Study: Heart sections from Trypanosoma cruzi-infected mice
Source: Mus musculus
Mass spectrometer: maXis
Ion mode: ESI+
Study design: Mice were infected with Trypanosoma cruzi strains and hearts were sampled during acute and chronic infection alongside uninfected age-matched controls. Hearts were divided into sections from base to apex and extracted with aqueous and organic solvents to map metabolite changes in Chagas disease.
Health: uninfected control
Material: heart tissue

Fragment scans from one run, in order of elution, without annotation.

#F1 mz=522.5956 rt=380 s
1. 522.5992	1000
2. 520.5863	231
3. 86.0991	195
4. 184.0714	109
5. 270.3130	78
6. 144.0891	76
7. 79.0575	71
8. 255.2876	71
9. 162.7966	67
10. 519.5684	59
11. 121.1004	55
12. 421.2917	53
13. 268.3210	52
14. 269.2979	48
15. 125.0011	46
16. 266.2712	45
17. 282.2729	45
18. 225.0444	44
19. 306.1305	44
20. 81.0520	42
21. 390.1596	41
22. 354.2764	40
23. 95.0481	38
24. 81.0688	37
25. 324.3404	37
26. 519.5264	34
27. 331.2112	31
28. 315.1522	29

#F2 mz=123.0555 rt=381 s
1. 123.0535	1000
2. 80.0498	696
3. 96.0440	224
4. 106.0308	163
5. 105.0434	122

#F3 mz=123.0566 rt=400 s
1. 123.0547	1000
2. 80.0475	397
3. 96.0474	188
4. 78.0340	155
5. 102.9420	123
6. 107.0853	101
7. 84.0479	87
8. 83.0620	69
9. 97.0749	43

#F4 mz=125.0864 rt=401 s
1. 84.0579	1000
2. 125.0870	934
3. 79.0535	721
4. 108.0257	525

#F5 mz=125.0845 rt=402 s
1. 125.0852	1000
2. 107.0600	491
3. 84.0647	391
4. 83.0579	186
5. 109.0395	186
6. 108.9420	99

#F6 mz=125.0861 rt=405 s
1. 125.0897	1000
2. 83.0602	414
3. 84.0587	268
4. 106.0658	217
5. 85.0496	204
6. 107.0603	191

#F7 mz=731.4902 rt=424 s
1. 184.0739	1000
2. 86.0964	260
3. 125.0006	199
4. 686.4390	149
5. 687.4408	120
6. 439.2042	35
7. 185.0767	34
8. 143.0091	20

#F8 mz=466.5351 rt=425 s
1. 466.5346	1000
2. 86.1034	67
3. 85.1021	64
4. 99.1158	60
5. 138.0569	60
6. 184.0726	59
7. 248.7444	57
8. 154.1586	54
9. 88.0776	52
10. 210.0885	52
11. 269.0090	52
12. 429.2845	50
13. 364.2601	45
14. 177.1105	42
15. 463.7072	27

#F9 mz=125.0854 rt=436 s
1. 83.0606	1000
2. 125.0858	903
3. 81.0547	107
4. 84.0563	100
5. 108.0380	88
6. 107.0548	85
7. 97.0446	66
8. 108.1316	46

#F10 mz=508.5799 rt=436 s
1. 508.5790	1000
2. 506.5294	117
3. 284.2968	81
4. 256.2635	71
5. 257.2640	52
6. 88.0756	38
7. 85.1037	34
8. 102.0933	29
9. 83.0888	28
10. 270.3182	26
11. 240.2701	25
12. 270.2818	23
13. 505.5222	21
14. 464.5171	16
15. 268.2763	15
16. 201.2202	13
17. 349.1595	12
18. 97.1043	12
19. 489.4761	11
20. 121.1064	11
21. 158.1560	11
22. 81.0679	10
23. 95.0830	10
24. 97.0656	10
25. 283.2744	10
26. 380.4339	9
27. 436.4753	9
28. 128.1062	9

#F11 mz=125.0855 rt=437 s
1. 125.0837	1000
2. 83.0593	945
3. 80.0469	221
4. 81.0488	221
5. 107.0628	149
6. 84.0693	144
7. 84.0458	97

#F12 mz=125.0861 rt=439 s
1. 83.0611	1000
2. 125.0864	431
3. 84.0626	307
4. 81.0522	192
5. 108.0633	86
6. 107.0634	77
7. 110.0809	71
8. 109.0554	68
9. 78.0334	66
10. 82.0517	46
11. 100.9494	35

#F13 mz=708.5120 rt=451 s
1. 327.0797	1000
2. 439.2054	821
3. 495.2661	789
4. 383.1401	625
5. 551.3321	510
6. 496.2667	382
7. 607.3934	382
8. 251.0448	344
9. 663.4552	251
10. 440.2055	196
11. 384.1455	177
12. 328.0845	166
13. 184.0726	164
14. 147.1184	149
15. 608.4030	128
16. 307.1088	122
17. 705.8057	104
18. 704.7580	79
19. 552.3342	75
20. 385.1447	69
21. 609.4139	67
22. 81.0714	64
23. 664.4586	60
24. 124.9991	56
25. 91.0555	48
26. 705.4691	48
27. 101.0703	42
28. 495.0510	42

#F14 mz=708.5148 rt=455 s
1. 495.2688	1000
2. 327.0789	944
3. 439.2054	866
4. 383.1447	496
5. 607.3918	461
6. 184.0747	346
7. 551.3332	303
8. 251.0486	238
9. 552.3316	219
10. 440.2060	217
11. 608.3968	206
12. 496.2727	204
13. 705.7931	202
14. 328.0815	193
15. 86.0960	177
16. 663.4527	158
17. 704.8062	133
18. 125.0049	129
19. 307.1106	123
20. 147.1148	120
21. 185.0737	101
22. 495.1500	80
23. 384.1408	77
24. 131.0845	76
25. 308.1158	70
26. 665.4586	67
27. 97.1058	60
28. 469.1963	60

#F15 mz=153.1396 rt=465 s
1. 153.1410	1000
2. 135.0947	115
3. 125.1114	96
4. 111.0848	84
5. 124.0864	84
6. 96.0817	79
7. 95.0655	77
8. 95.0873	65
9. 126.0657	62
10. 112.1026	60
11. 95.0488	50

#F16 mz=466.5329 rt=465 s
1. 282.2912	1000
2. 454.4222	958
3. 240.2723	792
4. 267.0159	750
5. 85.1038	729
6. 109.1001	729
7. 380.3059	729
8. 269.1384	708
9. 93.0470	688
10. 177.0953	688
11. 463.8323	688
12. 230.2452	667
13. 295.3104	667
14. 103.1283	625
15. 271.2768	625
16. 242.2797	604
17. 281.1014	604
18. 156.1388	584
19. 242.2490	563
20. 187.1332	542
21. 442.1778	542
22. 134.0592	521
23. 268.3002	521
24. 429.4160	521

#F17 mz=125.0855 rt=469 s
1. 83.0607	1000
2. 84.0501	129
3. 107.0646	83
4. 108.0600	58
5. 107.0310	55
6. 84.0829	53
7. 82.0553	52
8. 80.0496	45
9. 85.0311	45
10. 115.9620	42
11. 97.0454	27

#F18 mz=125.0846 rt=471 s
1. 83.0623	1000
2. 125.0807	779
3. 107.0612	474
4. 84.0507	326
5. 81.0511	321
6. 80.0509	311
7. 109.0790	205
8. 96.0423	147

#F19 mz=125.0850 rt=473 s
1. 125.0831	1000
2. 83.0613	813
3. 107.0556	369
4. 84.0590	271
5. 84.0377	121
6. 82.9391	112

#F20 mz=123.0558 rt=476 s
1. 123.0538	1000
2. 96.0454	555
3. 80.0498	383
4. 83.0611	241
5. 77.0151	90
6. 105.0737	85
7. 95.0592	82
8. 107.0592	62
9. 78.0302	60
10. 106.0322	60

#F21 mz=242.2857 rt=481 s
1. 242.2871	1000
2. 173.0808	202
3. 145.0392	169
4. 129.0484	147
5. 113.1323	143
6. 147.1093	140
7. 114.0209	132
8. 77.0019	121
9. 95.0850	121
10. 150.0697	118
11. 170.0698	118
12. 182.0862	103

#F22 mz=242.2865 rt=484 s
1. 242.2888	1000
2. 113.0202	189
3. 215.1298	189
4. 151.0197	135
5. 171.0921	135
6. 159.0895	115
7. 202.1359	115
8. 77.0048	112
9. 105.0445	105
10. 145.0382	105
11. 162.1291	101
12. 201.1227	101
13. 93.0379	84
14. 118.0504	84
15. 135.0536	81
16. 95.0738	71
17. 142.0716	64

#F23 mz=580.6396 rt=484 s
1. 254.2869	1000
2. 282.3164	994
3. 492.5529	949
4. 577.6182	510
5. 184.0751	363
6. 85.1009	320
7. 520.5831	292
8. 282.2850	266
9. 86.0984	241
10. 536.5847	235
11. 464.5222	227
12. 510.5540	207
13. 125.0041	198
14. 256.2724	198
15. 493.5519	193
16. 580.6416	190
17. 283.3211	181
18. 310.3569	156
19. 296.3416	153
20. 578.6354	150
21. 520.3718	130
22. 283.2791	119
23. 511.5672	119
24. 465.5222	113
25. 240.2686	110
26. 268.3027	110
27. 156.1686	108
28. 297.3007	102

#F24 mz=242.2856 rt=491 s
1. 242.2870	1000
2. 85.1020	233
3. 161.1105	225
4. 132.0323	141
5. 169.0596	126
6. 200.1995	126
7. 213.1202	122
8. 201.1380	95
9. 150.9491	80
10. 172.1109	80
11. 202.1214	57

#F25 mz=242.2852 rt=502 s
1. 129.0452	1000
2. 225.1654	691
3. 84.0446	636
4. 122.0955	618
5. 139.1162	582
6. 93.0363	400

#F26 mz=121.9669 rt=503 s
1. 80.0512	1000
2. 83.0612	722
3. 96.0567	555
4. 82.0634	347

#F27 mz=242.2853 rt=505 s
1. 242.2872	1000
2. 129.0503	143
3. 111.0805	127
4. 131.0269	105
5. 95.0457	102
6. 113.0195	102
7. 135.0579	102
8. 94.0660	92
9. 142.0188	86
10. 223.1701	84
11. 105.0726	67

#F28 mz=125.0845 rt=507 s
1. 83.0604	1000
2. 125.0846	911
3. 84.0523	254
4. 107.0600	204
5. 97.0442	125
6. 100.9450	118
7. 82.0634	89

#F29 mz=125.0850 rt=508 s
1. 83.0599	1000
2. 125.0868	403
3. 84.0593	72
4. 84.0445	62
5. 82.0609	43
6. 108.0661	41
7. 107.0609	33

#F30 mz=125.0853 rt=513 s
1. 125.0851	1000
2. 83.0602	731
3. 85.0575	91
4. 107.0607	65
5. 84.0434	56
6. 123.0559	53

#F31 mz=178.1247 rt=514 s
1. 91.0538	1000
2. 119.0486	268
3. 121.0925	91
4. 110.0724	89
5. 121.0773	89
6. 109.0545	84
7. 133.0777	82
8. 137.0961	82
9. 106.0625	80
10. 94.0666	73
11. 108.0572	69
12. 137.0505	69
13. 135.0649	64
14. 139.0360	62
15. 136.0859	55
16. 138.1082	51
17. 111.0878	46

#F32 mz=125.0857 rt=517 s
1. 125.0868	1000
2. 83.0595	333
3. 84.0569	253
4. 107.0564	180
5. 85.0766	103
6. 109.0533	103

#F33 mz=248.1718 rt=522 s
1. 124.0884	1000
2. 148.0894	130
3. 107.0602	112
4. 165.1113	82
5. 83.0585	42
6. 102.0479	41
7. 136.0873	33
8. 160.1169	29
9. 165.0901	28
10. 81.0435	27
11. 125.0835	25
12. 146.0694	25
13. 150.0924	23
14. 161.1070	22

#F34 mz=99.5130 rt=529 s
1. 97.0105	1000
2. 92.9470	310
3. 98.0101	162
4. 93.9535	135

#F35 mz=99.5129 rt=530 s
1. 97.0100	1000
2. 88.0044	331
3. 74.9362	111
4. 92.9495	63
5. 77.9948	57
6. 76.9952	50
7. 98.0076	42
8. 76.9333	38
9. 95.9534	37
10. 93.9581	32

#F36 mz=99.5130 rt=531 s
1. 97.0098	1000
2. 88.0043	462
3. 92.9488	427
4. 98.0057	228
5. 74.9373	162
6. 95.0131	60
7. 94.9431	51
8. 83.9969	47

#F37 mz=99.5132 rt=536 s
1. 97.0110	1000
2. 96.0095	207
3. 87.0052	199
4. 74.9384	89
5. 84.9470	86
6. 75.9461	76
7. 92.9471	44
8. 75.0525	42

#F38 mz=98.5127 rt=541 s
1. 96.0121	1000
2. 90.9481	703
3. 97.0081	426
4. 87.0036	332
5. 93.0089	217
6. 74.9962	129
7. 84.0052	97

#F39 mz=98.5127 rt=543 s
1. 87.0040	1000
2. 96.0086	596
3. 90.9480	568
4. 93.0093	446
5. 84.0054	413
6. 94.0109	244
7. 77.9992	230
8. 74.9369	150
9. 91.0352	127
10. 92.9478	85

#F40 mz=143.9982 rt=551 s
1. 84.9594	1000
2. 102.9700	399
3. 85.9422	187
4. 77.0376	147
5. 118.9690	147
6. 95.0101	123
7. 125.9691	123
8. 138.9904	117
9. 117.9436	110
10. 120.9830	110
11. 104.0067	107
12. 138.9634	107
13. 93.9573	101
14. 117.9724	101
15. 125.9893	101
16. 92.9520	98
17. 90.9466	92
18. 97.0071	92
19. 140.1447	86
20. 118.0670	83
21. 116.9746	80
22. 123.9713	71
23. 98.9881	68
24. 92.0475	64
25. 115.9646	64
26. 137.9696	64
27. 119.9557	55
